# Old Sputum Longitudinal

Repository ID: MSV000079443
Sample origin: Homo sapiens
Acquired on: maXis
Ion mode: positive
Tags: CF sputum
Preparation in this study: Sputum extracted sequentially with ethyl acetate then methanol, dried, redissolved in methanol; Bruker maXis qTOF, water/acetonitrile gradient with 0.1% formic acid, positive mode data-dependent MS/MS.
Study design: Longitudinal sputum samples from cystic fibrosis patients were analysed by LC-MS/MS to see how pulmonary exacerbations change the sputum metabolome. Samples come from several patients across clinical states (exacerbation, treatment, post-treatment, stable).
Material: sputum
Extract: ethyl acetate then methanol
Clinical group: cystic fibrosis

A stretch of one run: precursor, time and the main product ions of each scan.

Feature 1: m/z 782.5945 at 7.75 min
strong (>30%): 184.069
medium (5-30%): 77.008 153.128 185.071 337.270 339.221 365.306 388.306 425.343 446.331 447.340 469.168 490.737 575.549

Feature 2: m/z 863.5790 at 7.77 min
strong (>30%): 184.067 603.535 604.538
medium (5-30%): 155.007 205.062 244.963 270.279 427.306 553.250 554.257 578.507 581.823 793.581 845.616

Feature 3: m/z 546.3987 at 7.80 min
strong (>30%): 119.079 295.191 343.190
medium (5-30%): 133.061 134.062 207.090 321.200 327.222 331.214 374.373 392.268 462.332 475.211 503.235

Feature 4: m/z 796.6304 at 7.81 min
strong (>30%): 184.068 660.287
medium (5-30%): 98.977 184.229 185.072 197.218 389.329 421.278 434.256 437.192 485.243 511.188 735.551 794.608

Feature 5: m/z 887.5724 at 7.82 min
strong (>30%): 341.297 627.531 628.536
medium (5-30%): 217.097 247.132 251.218 301.021 342.324 343.264 478.430 608.335 628.590 629.546 885.551

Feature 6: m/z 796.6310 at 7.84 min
strong (>30%): 184.068
medium (5-30%): 105.109 173.127 208.001 256.081 297.222 374.266 399.277 441.297 608.557 735.529 735.586 736.545 794.591

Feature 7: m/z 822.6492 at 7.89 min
strong (>30%): 184.068
medium (5-30%): 185.088 186.140 189.146 264.261 279.082 283.989 416.185 475.207 507.291 508.161 523.137 553.249 594.265

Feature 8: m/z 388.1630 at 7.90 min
strong (>30%): 147.109 149.014 161.138 219.177 277.234 295.189 329.240 341.232 359.278 365.142 368.786 369.792 372.290 386.262

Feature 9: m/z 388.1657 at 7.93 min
strong (>30%): 149.016 153.113 174.136 190.163 219.042 258.037 263.169 332.200 338.232 339.221 362.250 365.142 366.159 371.243

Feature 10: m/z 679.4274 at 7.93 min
strong (>30%): 115.109 146.113 338.016 410.006 496.767 504.285 536.910 581.248 593.044 640.538 656.380 659.280 677.260 679.424

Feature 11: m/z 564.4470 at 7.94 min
strong (>30%): 104.099 184.067
medium (5-30%): 119.074 124.994 125.124 142.083 189.034 281.213 289.924 297.198 366.231 404.814 421.086 505.192

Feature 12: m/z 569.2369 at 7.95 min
strong (>30%): 169.072 184.070 218.115 235.927 237.228 280.157 357.113 404.254 419.801 425.794 470.107 505.228 520.233 569.235

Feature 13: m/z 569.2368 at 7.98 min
strong (>30%): 207.924 234.140 279.185 318.233 327.168 327.229 339.221 340.211 382.148 418.388 511.265 525.187 530.146 547.472

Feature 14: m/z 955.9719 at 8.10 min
strong (>30%): 637.302 638.307
medium (5-30%): 245.889 323.147 324.109 353.300 581.254 637.362 639.310 642.494 659.284 704.526 715.923 828.974

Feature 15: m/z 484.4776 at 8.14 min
strong (>30%): 200.196 228.227 311.291
medium (5-30%): 171.107 201.198 218.206 262.125 269.965 270.272 283.261 283.718 293.141 312.292 341.238

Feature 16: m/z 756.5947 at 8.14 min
strong (>30%): 184.068
medium (5-30%): 72.045 184.104 185.074 335.330 337.276 339.285 365.301 365.333 420.321 611.537 612.534 615.559 667.940

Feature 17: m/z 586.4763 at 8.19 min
strong (>30%): 284.292 295.192
medium (5-30%): 104.101 134.083 256.256 273.267 278.983 331.291 341.063 364.269 503.294 506.342 533.320 543.357

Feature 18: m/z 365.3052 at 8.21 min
strong (>30%): 115.951 149.012 184.062 194.151 197.881 215.099 232.068 233.073 321.200 335.210 341.247 349.265 351.175 363.192

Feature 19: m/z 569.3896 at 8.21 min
strong (>30%): 277.170 279.188 327.156 329.172 330.177
medium (5-30%): 328.155 331.209 331.381 359.188 393.269 426.217 532.251 550.558 553.527

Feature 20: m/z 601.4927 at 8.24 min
strong (>30%): 109.095 180.973 192.983 194.992 196.975 213.002 214.988 228.996 263.092 283.088 286.271 312.095 598.026 601.484

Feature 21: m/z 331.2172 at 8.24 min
strong (>30%): 217.185 295.189 297.219 313.198 314.206 328.937 331.215
medium (5-30%): 91.051 224.100 261.134 289.169 312.358 314.101 315.246

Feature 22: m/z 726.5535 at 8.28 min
strong (>30%): 337.270 339.286
medium (5-30%): 146.973 184.068 307.292 308.294 338.274 340.290 363.282 365.301 390.279 391.282 392.294 589.556

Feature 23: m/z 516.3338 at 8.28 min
strong (>30%): 248.123 266.140 345.183 404.204 456.307 516.328
medium (5-30%): 174.116 223.151 230.128 231.118 267.145 317.168 359.222 393.289

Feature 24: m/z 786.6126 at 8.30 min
strong (>30%): 184.067 605.550
medium (5-30%): 185.074 337.268 338.276 339.286 352.276 603.533 606.551
weak (<5%): 177.106 353.225 430.287 604.539 786.609

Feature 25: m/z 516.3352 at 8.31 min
strong (>30%): 134.081 157.082 224.065 233.964 245.159 248.124 249.125 266.139 359.229 359.259 383.199 400.250 404.194 456.304

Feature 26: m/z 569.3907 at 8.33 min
strong (>30%): 277.175 279.190 327.157 329.174
medium (5-30%): 174.066 217.783 278.172 280.194 313.173 330.174 331.166 372.802 527.337 569.387

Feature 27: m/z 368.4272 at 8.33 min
strong (>30%): 368.426
medium (5-30%): 123.112 135.113 169.044 233.143 253.129 259.247 260.186 264.261 267.174 285.010 321.207 341.239 363.776

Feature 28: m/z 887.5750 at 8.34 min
strong (>30%): 283.014 627.534
medium (5-30%): 133.099 287.242 325.267 362.271 364.254 381.291 485.379 574.853 628.538 629.289 629.553 885.546

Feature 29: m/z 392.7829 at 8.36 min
strong (>30%): 103.016 149.018 204.140 331.210 357.235
medium (5-30%): 121.100 137.125 173.130 199.069 235.045 236.233 248.143 264.261 359.768

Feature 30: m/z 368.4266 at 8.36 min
strong (>30%): 112.983 134.912 147.114 155.004 184.064 221.096 234.058 260.077 321.207 335.946 340.409 341.228 347.226 358.230

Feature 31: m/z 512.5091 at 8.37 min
strong (>30%): 256.261 283.259 512.503
medium (5-30%): 71.938 156.129 220.091 228.224 257.260 261.146 284.264 311.294 338.734 341.232 366.928

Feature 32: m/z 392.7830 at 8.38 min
strong (>30%): 148.134 149.016 150.022 161.130 162.946 167.029 239.131 307.078 331.210 340.196 341.776 372.266 387.240 391.267

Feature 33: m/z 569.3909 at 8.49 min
strong (>30%): 277.174 279.188 327.157 329.172
medium (5-30%): 252.860 280.191 313.179 328.162 330.173 330.270 331.174 339.216 464.339 490.367

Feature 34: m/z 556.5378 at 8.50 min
strong (>30%): 151.074 179.059 180.107 233.079 260.986 283.261 300.289 380.776 479.280
medium (5-30%): 124.995 181.206 296.191 378.284 404.218

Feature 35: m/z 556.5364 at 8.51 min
strong (>30%): 224.082 256.257 272.248 273.194 283.259 284.267 301.282 319.295 382.918 494.498 552.637 553.644 554.491 554.859

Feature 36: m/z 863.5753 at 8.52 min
strong (>30%): 603.533 604.533
medium (5-30%): 177.102 184.071 246.135 305.978 319.260 405.791 436.871 509.256 602.163 605.539 655.559 806.778

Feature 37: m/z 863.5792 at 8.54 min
strong (>30%): 283.011 337.276 603.532 604.532
medium (5-30%): 104.101 163.108 184.071 207.995 475.385 486.348 510.289 605.546 687.871 796.604

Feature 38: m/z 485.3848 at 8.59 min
strong (>30%): 122.094 200.194 208.128 214.989 264.805 272.925 327.035 339.225 357.226 360.244 385.231 422.807 427.085 483.383

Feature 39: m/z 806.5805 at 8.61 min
strong (>30%): 184.068
medium (5-30%): 111.933 157.187 186.075 207.990 209.113 264.268 338.291 603.541 626.393 740.343 742.577 747.586 804.536

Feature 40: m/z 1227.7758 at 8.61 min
strong (>30%): 366.137
medium (5-30%): 96.044 168.058 204.079 269.808 281.113 366.179 367.143 368.138 529.505 720.581 792.573 833.614 1210.757

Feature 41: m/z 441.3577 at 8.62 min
strong (>30%): 441.354
medium (5-30%): 109.093 143.081 161.032 181.046 249.911 309.118 323.227 332.360 342.733 359.240 387.730 408.268 439.279

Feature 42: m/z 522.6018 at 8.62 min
strong (>30%): 123.076 172.170 184.878 213.158 272.317 306.013 331.215 341.982 350.269 396.301 398.284 416.307 464.354 486.252

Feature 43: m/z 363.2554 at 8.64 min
strong (>30%): 121.093 149.018 169.080 291.155 307.193 336.215
medium (5-30%): 97.962 116.965 122.087 213.980 255.766 272.100 282.101 325.231

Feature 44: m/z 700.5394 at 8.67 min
strong (>30%): 184.068 337.270
medium (5-30%): 215.140 223.071 249.110 287.767 295.199 338.271 355.063 391.771 460.725 560.499 561.522 639.341

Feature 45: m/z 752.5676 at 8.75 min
strong (>30%): 184.069 337.271 339.288
medium (5-30%): 185.071 305.275 307.298 363.291 364.291 365.101 365.304 390.274 611.536 696.457 750.544

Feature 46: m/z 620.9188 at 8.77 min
strong (>30%): 131.073 205.142 267.158 392.788 446.262 601.482 602.490 619.391 620.912
medium (5-30%): 123.111 247.148 452.770 603.484 605.473

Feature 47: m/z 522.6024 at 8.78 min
strong (>30%): 270.282 313.203 331.214 522.598
medium (5-30%): 121.054 271.759 311.333 327.168 354.977 358.298 372.237 377.174 447.540 466.349

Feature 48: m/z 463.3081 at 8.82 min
strong (>30%): 69.067 127.021 157.057 199.022 228.933 230.096 237.906 242.918 341.236 351.174 356.241 377.236 407.215 463.304

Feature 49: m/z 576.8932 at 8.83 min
strong (>30%): 117.083 133.083 144.075 176.101 186.116 188.116 381.308 431.293 433.725 530.494 557.409 568.023 570.363 573.392

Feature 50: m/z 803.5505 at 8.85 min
strong (>30%): 184.067 413.261 414.264
medium (5-30%): 361.336 373.866 415.269 417.335 431.264 470.280 504.339 567.255 633.368 661.549 745.489

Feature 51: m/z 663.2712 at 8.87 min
strong (>30%): 342.210 352.149 378.263 379.770 383.242 388.780 621.318 623.305 643.292 643.344 643.387 644.296 644.591 661.269

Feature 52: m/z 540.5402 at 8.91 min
strong (>30%): 256.260 283.258 284.289 540.533
medium (5-30%): 271.074 284.262 285.297 310.312 311.292 312.307 313.305 398.769 478.366 532.765

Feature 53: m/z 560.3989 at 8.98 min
strong (>30%): 120.986 179.078 197.080 208.059 238.133 251.720 259.993 284.288 294.905 315.319 418.278 446.248 558.374 558.476

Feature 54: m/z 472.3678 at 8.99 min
strong (>30%): 153.047 171.061 223.056 361.238 362.222 403.203
medium (5-30%): 130.987 136.927 153.002 154.052 163.005 223.145 291.149 369.253

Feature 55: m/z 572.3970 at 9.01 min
strong (>30%): 127.066 166.087 266.136 271.074 279.191 288.155 321.204 327.672 339.210 360.319 385.773 396.689 460.262 461.260

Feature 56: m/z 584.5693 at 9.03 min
strong (>30%): 155.002 217.123 223.205 240.126 283.260 284.264 300.281 311.287 329.313 380.664 401.196 417.229 532.361 582.911

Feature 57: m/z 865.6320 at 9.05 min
strong (>30%): 241.101 477.317 478.314 603.533 604.541
medium (5-30%): 158.956 242.178 307.082 385.359 413.224 550.811 605.564 627.454 863.325

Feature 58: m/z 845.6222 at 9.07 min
strong (>30%): 184.071 506.489
medium (5-30%): 133.076 185.075 313.273 477.321 478.305 488.469 491.385 509.355 551.338 645.306 776.979 786.552

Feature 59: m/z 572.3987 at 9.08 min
strong (>30%): 266.141 279.186 280.193 313.185 331.168
medium (5-30%): 129.982 147.047 279.229 313.129 329.118 330.176 346.923 430.252 438.449

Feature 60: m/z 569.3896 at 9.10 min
strong (>30%): 248.120 277.174 279.186 327.155 329.175
medium (5-30%): 90.990 97.959 121.089 171.169 225.072 266.133 307.323 313.184 512.391

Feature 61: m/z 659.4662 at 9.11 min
strong (>30%): 644.292 659.457
medium (5-30%): 253.126 271.222 346.315 353.165 369.215 397.070 397.229 467.231 509.191 599.446 605.361 643.289

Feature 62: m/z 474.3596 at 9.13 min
strong (>30%): 207.063 246.988 333.180 474.355
medium (5-30%): 149.039 153.050 229.243 246.101 295.182 337.150 360.214 363.221 388.279 471.398

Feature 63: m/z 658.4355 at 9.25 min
strong (>30%): 658.429
medium (5-30%): 122.988 271.874 274.139 288.913 292.153 293.155 310.162 316.083 391.312 411.422 497.313 511.810 598.399

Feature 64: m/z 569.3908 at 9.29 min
strong (>30%): 277.173 279.188 313.175 329.172 330.174
medium (5-30%): 153.157 248.123 253.161 280.223 314.186 328.158 329.125 405.743 490.371

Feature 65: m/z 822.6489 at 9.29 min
strong (>30%): 184.068
medium (5-30%): 149.022 184.097 197.218 279.080 280.087 297.113 677.429 754.525 760.515 761.538 810.727 818.592 820.606

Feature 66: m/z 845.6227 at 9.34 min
strong (>30%): 184.068
medium (5-30%): 229.946 297.103 298.102 364.190 371.072 405.183 564.284 759.499 785.542 786.575 807.995 842.648 843.659

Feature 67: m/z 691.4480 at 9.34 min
strong (>30%): 200.848 249.000 251.082 269.096 308.290 325.163 355.062 477.283 485.297 497.242 545.241 551.498 577.513 691.440

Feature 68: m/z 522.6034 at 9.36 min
strong (>30%): 522.599
medium (5-30%): 170.969 190.127 191.122 208.128 214.790 250.137 264.263 296.140 297.278 335.126 354.317 461.362 519.440

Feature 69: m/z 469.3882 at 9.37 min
strong (>30%): 469.387
medium (5-30%): 172.115 220.987 253.272 271.235 280.107 300.745 338.214 361.714 369.765 402.260 418.995 421.368 464.362

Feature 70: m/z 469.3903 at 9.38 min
strong (>30%): 152.980 469.384
medium (5-30%): 132.082 172.107 179.057 189.215 201.008 212.238 220.171 282.780 411.228 414.794 421.343 467.245

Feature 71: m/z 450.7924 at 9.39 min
strong (>30%): 219.168 241.145 256.977 274.043 338.236 370.270 389.282 404.111 409.201 431.276 441.780 442.286 442.793 450.787

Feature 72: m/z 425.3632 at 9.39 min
strong (>30%): 142.997 339.140 345.227 425.360
medium (5-30%): 144.993 159.006 164.989 169.023 176.994 184.067 195.003 269.154 370.305 423.330

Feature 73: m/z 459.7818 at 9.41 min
strong (>30%): 158.963 208.102 218.971 219.173 224.142 252.266 255.130 264.266 278.992 300.928 422.116 457.315
medium (5-30%): 122.087 236.980

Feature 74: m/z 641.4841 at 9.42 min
strong (>30%): 137.001 137.018 156.995 172.160 209.790 213.117 314.193 340.363 374.298 391.303 392.308 397.264 407.292 641.475

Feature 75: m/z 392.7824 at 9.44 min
strong (>30%): 149.017 174.985 183.027 222.189 235.057 277.168 313.199 319.267 321.215 335.177 347.230 359.776 362.191 391.240

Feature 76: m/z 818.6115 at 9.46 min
strong (>30%): 184.069
medium (5-30%): 88.890 93.932 134.021 163.099 186.073 195.117 219.166 369.187 631.562 632.577 679.518 759.542 818.609

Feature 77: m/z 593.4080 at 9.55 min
strong (>30%): 593.404
medium (5-30%): 104.097 173.069 186.124 213.071 231.081 246.060 262.105 283.271 479.273 482.272 533.383 535.307 591.386

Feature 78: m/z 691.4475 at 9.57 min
strong (>30%): 691.441
medium (5-30%): 192.942 225.096 233.077 251.086 252.087 269.102 327.176 551.505 628.546 631.414 632.444 688.469 689.479

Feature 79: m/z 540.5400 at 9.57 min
strong (>30%): 161.105 169.109 213.056 214.190 256.260 256.295 270.249 283.262 284.292 311.293 537.610 538.368 538.599 538.798

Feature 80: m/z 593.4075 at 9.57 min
strong (>30%): 591.383 593.401
medium (5-30%): 170.034 203.172 213.073 264.116 330.339 340.354 419.243 420.711 463.904 479.256 480.980 591.297

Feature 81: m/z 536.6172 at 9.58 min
strong (>30%): 311.290 536.612
medium (5-30%): 79.063 146.112 165.163 256.269 283.264 302.304 340.215 441.295 460.277 463.240 481.351 512.517

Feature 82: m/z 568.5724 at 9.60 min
strong (>30%): 284.289 312.319 568.564
medium (5-30%): 139.143 151.010 256.282 270.240 283.260 285.295 311.290 329.176 535.229 554.899 566.627

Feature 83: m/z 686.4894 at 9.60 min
strong (>30%): 233.075 251.087 269.097 311.115 325.163
medium (5-30%): 144.075 177.113 205.084 215.137 290.213 308.150 309.151 326.169 560.896

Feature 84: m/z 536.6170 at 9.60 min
strong (>30%): 256.258 284.288 536.609
medium (5-30%): 213.007 261.137 297.161 311.293 313.992 323.290 331.218 339.111 441.293 497.278 506.822

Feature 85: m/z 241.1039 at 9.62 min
strong (>30%): 101.051 102.871 133.074 133.973 197.106 198.116 199.106 210.110 211.118 224.124 225.129 226.097 239.154
medium (5-30%): 151.182

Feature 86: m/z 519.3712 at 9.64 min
strong (>30%): 317.166 323.161 407.248 408.243
medium (5-30%): 51.050 140.994 163.119 166.051 228.975 238.065 271.185 299.057 423.486 455.335

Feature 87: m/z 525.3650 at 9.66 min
strong (>30%): 285.147 313.178 522.597
medium (5-30%): 105.001 200.197 235.161 263.194 286.143 287.138 303.727 314.184 452.550 523.597 525.359

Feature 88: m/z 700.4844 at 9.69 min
strong (>30%): 184.069 311.285
medium (5-30%): 123.114 123.987 125.069 150.092 185.068 212.983 214.986 299.081 312.299 644.315 696.643 697.654

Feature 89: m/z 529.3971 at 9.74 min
strong (>30%): 104.992 126.081 156.980 178.030 181.043 209.009 227.010 228.996 265.184 283.252 320.263 321.205 343.197 456.269

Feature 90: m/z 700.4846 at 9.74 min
strong (>30%): 184.069 311.289 700.477
medium (5-30%): 102.057 185.071 207.144 208.027 312.296 313.178 320.147 489.741 517.790 528.319 533.329

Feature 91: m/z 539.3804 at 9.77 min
strong (>30%): 256.260 299.162 311.289 313.179 536.609
medium (5-30%): 120.992 283.258 284.286 311.329 313.745 314.178 315.172 317.169 537.610
